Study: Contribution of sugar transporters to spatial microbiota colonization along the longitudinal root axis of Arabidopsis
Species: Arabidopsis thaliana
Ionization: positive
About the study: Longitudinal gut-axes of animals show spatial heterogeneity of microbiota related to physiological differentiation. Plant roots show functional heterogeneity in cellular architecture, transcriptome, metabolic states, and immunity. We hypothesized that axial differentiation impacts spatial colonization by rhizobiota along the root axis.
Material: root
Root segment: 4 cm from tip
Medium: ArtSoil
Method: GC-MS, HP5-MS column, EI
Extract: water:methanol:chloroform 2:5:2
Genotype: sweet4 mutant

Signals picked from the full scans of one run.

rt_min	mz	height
22.15	235.0	1.9e3
22.15	369.1	1.3e4
22.15	267.0	1.1e4
22.15	415.0	8.4e3
22.15	401.0	7.6e3
22.15	505.1	7.1e3
22.15	205.0	5.8e3
22.15	325.0	5.6e3
22.15	279.0	4.2e3
22.15	145.0	3.5e3
22.15	328.0	3.2e3
22.15	403.0	2.8e3
22.15	417.0	2.8e3
22.15	460.9	2.5e3
22.15	280.1	2.5e3
22.15	475.0	2.1e3
22.15	353.0	2.0e3
22.15	319.1	1.8e3
22.16	266.0	2.6e3
22.16	489.1	2.5e3
22.16	413.0	1.7e3
22.16	577.2	1.9e3
22.18	361.2	1.0e4
22.18	169.1	5.3e3
22.19	230.1	3.2e3
22.19	258.0	1.7e3
22.19	315.1	5.5e3
22.25	156.0	1.8e3
22.32	467.5	2.2e3
22.40	315.1	2.4e3
22.43	378.1	1.9e3
22.45	97.1	3.4e3
22.47	285.2	1.8e3
22.52	439.4	2.3e3
22.66	145.0	2.5e3
22.66	121.0	2.4e3
22.66	159.0	1.9e3
22.66	129.0	6.9e3
22.66	329.2	5.7e3
22.66	368.3	5.1e3
22.66	95.1	3.2e3
22.66	458.4	2.2e3
22.66	143.0	2.2e3
22.66	247.1	2.1e3
22.67	353.3	2.6e3
22.67	107.0	2.4e3
22.67	161.0	2.3e3
22.67	119.0	7.2e3
22.67	105.0	3.9e3
22.68	134.0	4.5e3
22.75	169.0	4.1e3
22.75	361.2	1.2e4
22.75	218.1	7.2e3
22.75	264.0	5.0e3
22.75	243.1	3.6e3
22.75	271.1	3.4e3
22.75	232.1	2.5e3
22.75	319.1	2.1e3
22.75	450.2	1.9e3
22.75	305.1	1.8e3
22.75	129.0	5.9e3
22.75	219.0	3.5e3
22.76	155.0	2.5e3
22.77	130.0	2.7e3
22.87	205.0	3.6e3
22.87	145.0	2.4e3
22.87	403.0	2.1e3
22.87	417.0	2.0e3
22.88	267.0	9.1e3
22.88	401.0	4.3e3
22.88	279.1	2.7e3
22.88	399.0	2.0e3
22.88	280.0	1.8e3
22.88	295.1	1.7e4
22.88	341.0	1.4e4
22.88	431.1	1.1e4
22.88	369.1	8.5e3
22.88	415.0	5.1e3
22.88	325.0	3.6e3
22.88	206.0	2.2e3
22.88	503.1	1.1e4
22.88	505.1	4.4e3
22.88	339.0	2.3e3
22.91	125.0	1.8e3
23.04	487.2	2.8e3
23.06	323.0	2.0e3
23.14	204.1	6.4e3
23.20	297.1	9.8e3
23.21	232.0	4.1e3
23.23	88.9	2.0e3
23.26	165.1	2.2e3
23.31	146.1	3.1e3
23.32	158.0	2.3e3
23.32	95.1	7.3e3
23.32	121.1	7.3e3
23.32	107.1	6.2e3
23.32	93.0	4.0e3
23.32	173.0	3.1e3
23.32	203.1	2.9e3
23.32	123.1	2.8e3
23.32	157.0	2.7e3
23.32	155.0	2.7e3
23.32	472.4	8.3e3
23.32	145.1	6.9e3
23.32	342.3	6.1e3
23.32	161.1	5.4e3
23.32	105.1	5.2e3
23.32	109.1	5.1e3
23.32	143.0	4.2e3
23.32	130.0	3.9e3
23.32	189.0	2.9e3
23.32	175.1	2.9e3
23.32	215.1	2.4e3
23.32	457.4	2.2e3
23.32	151.0	2.2e3
23.32	201.1	2.1e3
23.32	106.0	2.0e3
23.32	199.1	1.8e3
23.33	367.3	7.7e3
23.33	119.0	7.1e3
23.33	255.1	6.8e3
23.33	81.1	6.4e3
23.33	91.0	5.2e3
23.33	163.0	4.8e3
23.33	160.1	4.6e3
23.33	261.2	4.2e3
23.33	120.0	3.6e3
23.33	259.1	2.4e3
23.33	169.0	2.4e3
23.33	137.0	2.2e3
23.33	289.2	2.2e3
23.33	229.1	1.7e3
23.33	159.0	5.5e3
23.33	213.1	3.3e3
23.33	125.1	2.5e3
23.33	257.1	5.5e3
23.33	233.1	2.2e3
23.34	232.1	4.4e3
23.34	243.0	2.5e3
23.34	258.1	5.3e3
23.34	361.2	2.7e3
23.46	156.1	1.9e3
23.51	141.0	2.2e3
23.51	284.1	1.9e3
23.52	175.1	3.5e3
23.52	111.1	3.4e3
23.52	165.0	3.3e3
23.52	106.0	2.6e3
23.52	92.0	1.8e3
23.52	196.0	1.8e3
23.52	95.1	1.0e4
23.52	109.1	7.5e3
23.52	67.1	7.1e3
23.52	71.1	6.3e3
23.52	157.1	5.6e3
23.52	271.2	5.2e3
23.52	146.1	4.3e3
23.52	211.1	4.2e3
23.52	197.1	4.0e3
23.52	189.1	3.9e3
23.52	169.0	3.3e3
23.52	172.0	1.8e3
23.52	81.1	1.7e4
23.52	159.1	1.6e4
23.52	145.1	1.3e4
23.52	119.1	1.3e4
23.52	131.0	1.2e4
23.52	97.1	1.0e4
23.52	105.1	9.8e3
23.52	107.1	9.6e3
23.52	139.1	9.1e3
23.52	213.1	8.7e3
23.52	161.1	8.3e3
23.52	121.1	8.3e3
23.52	93.1	8.2e3
23.52	379.3	8.2e3
23.52	91.0	7.5e3
23.52	143.1	7.4e3
23.52	215.1	7.0e3
23.52	173.1	6.9e3
23.52	254.1	6.4e3
23.52	343.2	6.1e3
23.52	130.1	6.0e3
23.52	123.1	5.3e3
23.52	120.1	4.9e3
23.52	199.1	4.5e3
23.52	352.3	4.3e3
23.52	171.0	3.8e3
23.52	239.1	3.7e3
23.52	134.0	3.7e3
23.52	228.1	3.7e3
23.52	187.1	3.5e3
23.52	227.1	3.5e3
23.52	137.1	3.3e3
23.52	344.2	3.2e3
23.52	214.1	3.0e3
23.52	82.0	2.6e3
23.52	108.0	2.5e3
23.52	94.1	2.4e3
23.52	203.1	2.4e3
23.52	183.0	2.3e3
23.52	345.1	2.3e3
23.52	296.2	2.0e3
23.52	240.1	2.0e3
23.52	309.2	1.9e3
23.52	162.1	1.8e3
23.52	355.3	1.1e4
23.52	351.3	8.9e3
23.52	354.3	5.5e3
23.52	117.0	5.2e3
23.52	155.1	4.2e3
23.52	158.1	4.2e3
23.52	185.1	4.0e3
23.52	372.3	4.0e3
23.52	160.1	3.6e3
23.52	201.1	3.6e3
23.52	241.1	3.5e3
23.52	132.0	3.1e3
23.52	229.1	2.9e3
23.52	144.1	2.6e3
23.52	353.3	2.3e3
23.52	225.1	2.3e3
23.52	110.0	2.2e3
23.52	212.1	2.2e3
23.52	122.0	2.1e3
23.52	118.0	1.8e3
23.52	181.0	1.7e3
23.53	469.4	3.6e3
23.53	243.1	3.1e3
23.53	295.2	2.3e3
23.53	273.2	1.9e3
23.53	98.0	1.7e3
23.67	169.0	4.8e3
23.67	243.1	4.4e3
23.67	262.1	2.3e3
23.67	306.1	2.1e3
23.68	361.2	1.1e4
23.68	129.0	6.6e3
23.68	232.1	6.1e3
23.68	271.1	3.9e3
23.68	319.1	2.1e3
23.68	245.0	2.0e3
23.68	231.0	1.8e3
23.68	450.2	1.2e4
23.68	321.1	1.0e4
23.68	218.1	7.6e3
23.68	205.0	4.1e3
23.68	305.1	2.8e3
23.68	320.1	2.7e3
23.68	233.0	2.0e3
23.68	219.1	3.5e3
23.68	157.0	2.0e3
23.70	206.1	1.7e3
23.70	341.0	1.1e4
23.70	284.0	2.0e3
23.70	356.1	1.2e4
23.70	357.0	6.9e3
23.70	325.0	2.8e3
23.70	339.0	1.9e3
23.71	503.1	7.4e3
23.71	369.1	5.9e3
23.71	415.0	3.8e3
23.71	401.0	3.1e3
23.71	295.1	1.1e4
23.71	505.1	2.7e3
23.71	403.0	2.2e3
23.71	279.0	1.9e3
23.92	84.1	3.0e3
23.92	198.1	2.6e3
23.92	83.1	1.6e4
23.92	155.1	1.6e4
23.92	134.1	1.1e4
23.92	185.1	1.0e4
23.92	229.2	1.0e4
23.92	125.1	9.1e3
23.92	187.1	9.0e3
23.92	115.0	6.7e3
23.92	205.1	6.3e3
23.92	233.2	6.0e3
23.92	235.2	5.6e3
23.92	195.1	5.2e3
23.92	181.1	5.1e3
23.92	139.1	4.8e3
23.92	141.1	4.6e3
23.92	216.2	4.4e3
23.92	183.1	4.3e3
23.92	142.1	4.2e3
23.92	101.0	4.0e3
23.92	182.1	3.7e3
23.92	289.2	3.7e3
23.92	188.1	2.9e3
23.92	243.1	2.8e3
23.92	170.0	2.5e3
23.92	222.1	2.3e3
23.92	180.1	2.1e3
23.92	314.1	1.8e3
23.92	297.1	1.7e3
23.92	175.1	1.7e4
23.92	146.1	1.6e4
23.92	177.1	1.6e4
23.92	215.2	1.5e4
23.92	157.1	1.4e4
23.92	189.1	1.4e4
23.92	355.3	1.3e4
23.92	329.3	1.3e4
23.92	199.1	1.2e4
23.92	137.1	1.1e4
23.92	171.1	1.1e4
23.92	259.2	1.0e4
23.92	144.1	1.0e4
23.92	158.1	9.7e3
23.92	261.2	9.5e3
23.92	106.1	9.4e3
23.92	151.1	9.0e3
23.92	169.1	7.3e3
23.92	241.1	7.3e3
23.92	136.1	7.2e3
23.92	273.2	7.2e3
23.92	94.1	7.1e3
23.92	287.2	7.0e3
23.92	227.1	6.9e3
23.92	221.1	6.7e3
23.92	179.1	6.2e3
23.92	110.1	6.1e3
23.92	288.2	5.7e3
23.92	156.1	5.4e3
23.92	234.2	5.4e3
23.92	196.1	5.0e3
23.92	92.0	4.8e3
23.92	116.1	4.6e3
23.92	367.3	4.3e3
23.92	269.0	4.2e3
23.92	128.1	4.0e3
23.92	342.1	3.8e3
23.92	186.1	3.8e3
23.92	178.1	3.7e3
23.92	211.1	3.6e3
23.92	153.1	3.5e3
23.92	345.2	3.5e3
23.92	70.1	3.3e3
23.92	339.2	3.2e3
23.92	89.0	3.2e3
23.92	315.1	3.1e3
23.92	248.2	3.1e3
23.92	202.1	2.9e3
23.92	168.0	2.8e3
23.92	167.0	2.7e3
23.92	242.1	2.5e3
23.92	194.0	2.4e3
23.92	61.0	2.4e3
23.92	68.1	2.2e3
23.92	291.1	2.1e3
23.92	370.3	2.0e3
23.93	117.0	1.4e4
23.93	67.1	1.4e4
23.93	201.1	1.2e4
23.93	303.3	1.1e4
23.93	132.1	1.1e4
23.93	162.1	1.1e4
23.93	108.1	9.4e3
23.93	247.2	9.4e3
23.93	245.2	9.2e3
23.93	354.3	9.0e3
23.93	283.1	8.6e3
23.93	214.1	8.6e3
23.93	174.1	8.4e3
23.93	99.1	8.4e3
23.93	197.1	7.8e3
23.93	228.2	7.4e3
23.93	274.2	6.6e3
23.93	302.3	6.6e3
23.93	368.3	6.5e3
23.93	118.1	6.1e3
23.93	200.1	6.0e3
23.93	172.1	5.6e3
23.93	231.2	5.4e3
23.93	204.1	5.1e3
23.93	301.2	4.2e3
23.93	484.4	4.1e3
23.93	176.1	4.1e3
23.93	80.1	3.5e3
23.93	239.1	3.2e3
23.93	328.1	3.2e3
23.93	104.0	3.1e3
23.93	250.1	2.6e3
23.93	138.1	2.5e3
23.93	232.1	2.2e3
23.93	154.1	2.2e3
23.93	212.1	1.9e3
23.93	458.4	1.9e3
23.93	258.1	1.7e3
23.93	395.4	5.2e3
23.93	353.3	3.4e3
23.93	485.4	2.9e3
23.93	346.0	2.4e3
23.93	251.0	2.1e3
23.98	156.1	1.8e3
24.01	215.1	2.2e3
24.18	429.1	4.4e3
24.22	356.0	2.9e3
